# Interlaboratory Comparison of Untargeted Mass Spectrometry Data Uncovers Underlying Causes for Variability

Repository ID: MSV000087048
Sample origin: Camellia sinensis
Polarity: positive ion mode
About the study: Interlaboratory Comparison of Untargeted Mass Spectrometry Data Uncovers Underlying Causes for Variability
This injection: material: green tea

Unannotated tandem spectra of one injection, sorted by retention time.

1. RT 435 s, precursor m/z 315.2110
strong (>30%): 187.112
medium (5-30%): 234.910 136.931 188.116 269.192 227.146
weak (<5%): 199.111 145.064 276.162 270.242

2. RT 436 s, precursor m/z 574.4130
strong (>30%): 121.102 219.177 380.156 199.075
medium (5-30%): 379.156 111.116 453.074 220.167 377.137

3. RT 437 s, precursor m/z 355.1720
strong (>30%): 153.055 189.092
medium (5-30%): 339.123 190.095 147.045 340.127 179.072 154.059
weak (<5%): 215.109 203.034

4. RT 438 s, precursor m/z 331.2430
strong (>30%): 252.883 313.220 175.077 314.215 177.093 137.060
medium (5-30%): 163.077 119.088 123.118 131.051

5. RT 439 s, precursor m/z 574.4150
strong (>30%): 219.176 121.101 109.104 313.278 339.118

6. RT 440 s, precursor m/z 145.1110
strong (>30%): 103.956 105.955
medium (5-30%): 105.069 130.079 117.070 143.087 119.086 115.055 91.056
weak (<5%): 129.069

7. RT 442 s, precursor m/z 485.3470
strong (>30%): 233.154 261.150 467.318 243.138 215.144
medium (5-30%): 187.148 237.149 234.158 468.321 207.175

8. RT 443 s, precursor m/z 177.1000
strong (>30%): 98.985 98.963
medium (5-30%): 145.066 139.988 91.055 137.062 117.070
weak (<5%): 145.029 149.058 108.089

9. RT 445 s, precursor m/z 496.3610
strong (>30%): 184.074 104.108
medium (5-30%): 478.330 479.332
weak (<5%): 258.110 185.076 105.111 86.097 313.272 419.258

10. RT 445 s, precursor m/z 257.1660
strong (>30%): 136.932
medium (5-30%): 177.956 118.920
weak (<5%): 175.155 163.077 145.099 154.942 131.089 147.122 123.119

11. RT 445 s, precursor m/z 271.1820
strong (>30%): 99.081 201.054 109.104 71.086 95.085 147.119 187.150 83.088 253.214 215.073

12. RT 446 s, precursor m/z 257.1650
strong (>30%): 136.932
medium (5-30%): 163.074 177.091 177.956 118.919 173.134
weak (<5%): 137.063 145.099 191.103 193.092
